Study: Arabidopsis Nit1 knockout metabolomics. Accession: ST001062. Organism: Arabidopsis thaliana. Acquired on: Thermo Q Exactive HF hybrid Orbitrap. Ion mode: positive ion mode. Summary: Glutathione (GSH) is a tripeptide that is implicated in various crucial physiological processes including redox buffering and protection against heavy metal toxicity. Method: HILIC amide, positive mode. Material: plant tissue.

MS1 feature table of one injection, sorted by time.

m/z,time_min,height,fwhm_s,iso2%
117.057,1.35,6.0e5,2,-
102.055,1.35,5.7e5,5,-
380.161,1.36,2.2e6,3,-
118.065,1.36,1.9e6,3,-
495.176,1.36,1.7e6,1,-
135.047,1.36,1.7e6,2,-
198.149,1.36,1.6e6,2,-
216.160,1.36,1.4e6,2,-
202.144,1.36,7.9e5,2,-
482.193,1.36,4.5e6,2,-
142.123,1.36,4.2e6,1,-
237.087,1.36,4.0e6,2,-
124.112,1.36,1.9e6,1,-
512.203,1.36,1.9e6,2,-
165.112,1.36,1.5e6,2,-
153.091,1.36,1.4e6,2,-
152.107,1.36,1.3e6,1,-
210.110,1.36,1.3e6,2,-
125.096,1.36,1.2e6,2,-
219.077,1.36,1.1e6,2,-
184.133,1.36,9.5e5,1,-
107.086,1.36,9.4e5,2,-
334.092,1.36,8.8e5,3,-
196.064,1.36,7.8e5,3,-
129.102,1.36,7.3e5,2,-
289.134,1.36,7.0e5,2,-
218.121,1.36,6.8e5,1,-
176.071,1.36,6.8e5,3,-
222.098,1.36,6.1e5,2,-
209.081,1.36,5.6e5,3,-
226.084,1.36,5.3e5,2,-
245.139,1.36,5.2e5,2,-
135.081,1.36,5.1e5,2,-
180.069,1.37,4.4e6,2,-
137.060,1.37,1.3e6,3,-
468.177,1.37,1.0e6,3,-
96.045,1.37,7.4e5,2,-
214.102,1.37,6.7e5,8,-
303.123,1.37,6.0e5,3,-
335.100,1.38,4.0e6,1,-
351.155,1.38,2.8e6,2,24
80.779,1.38,2.7e6,2,-
97.040,1.38,2.6e6,1,-
80.781,1.38,2.1e6,2,-
328.079,1.38,2.1e6,2,-
76.523,1.38,1.5e6,2,-
320.140,1.38,1.3e6,2,-
182.081,1.38,1.3e6,2,-
76.524,1.38,1.2e6,2,-
333.134,1.38,1.1e6,2,-
164.071,1.38,9.1e5,2,-
364.115,1.38,5.9e5,2,-
103.054,1.38,5.6e5,2,-
402.140,1.38,5.5e5,2,-
358.090,1.38,3.5e6,2,-
381.166,1.38,3.5e6,2,-
86.060,1.38,3.3e6,2,-
156.102,1.38,3.1e6,2,-
174.113,1.38,1.7e6,2,-
84.025,1.38,1.6e6,2,-
128.107,1.38,1.2e6,2,-
84.027,1.38,1.0e6,2,-
88.282,1.38,1.0e6,2,-
124.087,1.38,8.3e5,55,-
139.075,1.38,6.8e5,2,-
253.064,1.38,6.5e5,2,-
88.283,1.38,6.1e5,3,-
116.071,1.38,6.1e5,32,-
102.128,1.39,4.9e6,11,-
88.076,1.39,3.2e6,2,-
163.133,1.39,2.3e6,15,-
60.045,1.39,1.3e6,2,-
579.535,1.39,7.0e5,5,-
230.140,1.39,6.9e5,7,-
111.092,1.39,6.6e5,33,-
340.212,1.39,6.4e5,1,-
720.554,1.39,6.3e5,3,-
451.150,1.39,6.3e5,2,-
144.982,1.40,3.1e6,10,-
386.109,1.40,2.0e6,2,-
358.223,1.40,1.6e6,2,-
162.058,1.40,1.2e6,2,-
540.180,1.40,1.1e6,2,-
194.067,1.40,9.6e5,2,-
108.081,1.40,5.1e5,2,-
212.150,1.41,3.8e6,2,-
84.044,1.41,9.9e5,2,-
214.080,1.41,7.8e5,7,-
352.095,1.41,6.9e5,2,-
133.086,1.41,5.8e5,2,-
610.214,1.41,4.8e6,4,9
63.907,1.41,6.8e5,3,-
593.187,1.42,1.3e6,3,7
88.076,1.43,3.2e6,2,-
377.157,1.43,2.7e6,3,-
631.143,1.43,1.4e6,4,-
283.175,1.43,1.2e6,2,-
374.145,1.44,2.1e6,4,-
207.065,1.44,1.9e6,6,-
615.169,1.44,7.3e5,5,-
79.021,1.45,4.1e6,1,10
344.228,1.46,3.4e6,4,3
368.425,1.46,8.8e5,3,-
133.086,1.46,5.2e5,1,-
72.044,1.47,8.2e5,3,-
89.060,1.48,1.7e6,3,-
189.053,1.48,9.8e5,3,-
173.079,1.48,6.8e5,2,-
463.159,1.48,4.4e6,3,4
162.055,1.48,2.6e6,4,-
266.150,1.48,2.4e6,5,-
441.177,1.48,1.8e6,3,-
222.090,1.48,1.3e6,4,-
479.133,1.48,1.3e6,3,-
279.138,1.48,8.6e5,3,-
332.331,1.48,7.8e5,3,-
149.074,1.48,7.6e5,3,-
88.076,1.49,3.3e6,4,-
388.254,1.49,2.4e6,4,-
214.101,1.50,6.0e5,6,-
433.149,1.51,1.8e6,3,-
400.107,1.51,1.7e6,6,-
192.079,1.51,9.4e5,3,-
128.050,1.51,8.8e5,4,-
194.031,1.51,5.4e5,3,-
118.065,1.52,2.0e6,2,-
236.139,1.52,1.1e6,3,-
403.138,1.52,1.0e6,3,-
118.086,1.52,8.0e5,2,-
312.363,1.52,6.4e5,3,-
116.053,1.53,4.6e6,1,8
432.281,1.53,1.4e6,5,-
304.300,1.53,8.3e5,3,-
118.086,1.54,1.2e6,2,-
118.065,1.54,2.1e6,6,-
476.307,1.54,7.7e5,5,-
214.102,1.56,7.2e5,7,-
284.331,1.56,6.2e5,3,-
209.092,1.57,5.3e5,3,-
163.133,1.58,2.4e6,8,-
265.195,1.59,1.3e6,3,-
206.103,1.59,1.2e6,5,-
258.093,1.59,8.7e5,3,9
242.119,1.59,8.4e5,3,-
88.076,1.60,3.3e6,10,-
760.513,1.60,1.3e6,12,-
571.472,1.60,1.3e6,14,-
762.528,1.60,7.8e5,11,-
227.032,1.60,7.4e5,5,-
573.488,1.60,6.5e5,12,-
520.333,1.60,5.7e5,4,-
195.123,1.61,1.8e6,5,-
130.159,1.61,1.7e6,8,-
102.037,1.61,5.6e5,2,-
218.121,1.62,8.1e5,4,18
74.097,1.62,7.1e5,19,-
130.065,1.62,6.5e5,3,-
61.040,1.63,9.9e5,22,-
306.097,1.65,3.5e6,4,2
344.053,1.65,1.2e6,5,6
135.048,1.65,5.3e5,3,-
219.059,1.66,2.6e6,4,5
419.068,1.66,1.1e6,4,8
228.269,1.66,7.9e5,3,-
403.094,1.66,7.5e5,4,-
351.155,1.66,6.9e5,4,-
538.165,1.67,2.2e6,6,-
104.071,1.67,1.2e6,4,-
105.954,1.67,1.1e6,1,-
239.149,1.67,8.4e5,3,-
123.964,1.67,7.6e5,1,-
256.176,1.67,5.5e5,3,-
103.956,1.68,4.4e6,2,-
88.076,1.68,3.4e6,48,-
118.065,1.68,1.8e6,9,-
74.097,1.68,7.0e5,12,-
121.966,1.69,3.2e6,2,-
163.133,1.69,2.3e6,11,-
131.962,1.69,6.0e5,2,-
151.079,1.69,7.2e5,2,-
121.040,1.70,4.0e6,4,-
336.108,1.70,3.7e6,4,3
353.135,1.70,2.2e6,3,-
61.040,1.70,9.8e5,6,-
258.279,1.70,9.3e5,3,-
374.064,1.70,9.2e5,4,-
160.076,1.70,5.8e5,6,-
381.166,1.70,5.1e5,3,-
370.096,1.71,3.2e6,4,-
130.159,1.71,1.8e6,18,-
408.052,1.71,6.9e5,4,-
399.151,1.73,1.1e6,3,-
508.154,1.75,1.5e6,5,-
146.060,1.76,1.5e6,6,-
360.048,1.76,1.4e6,5,6
259.048,1.76,8.5e5,4,-
213.064,1.76,8.1e5,4,-
243.074,1.76,6.8e5,4,-
229.038,1.76,6.7e5,4,4
238.100,1.77,2.4e6,3,31
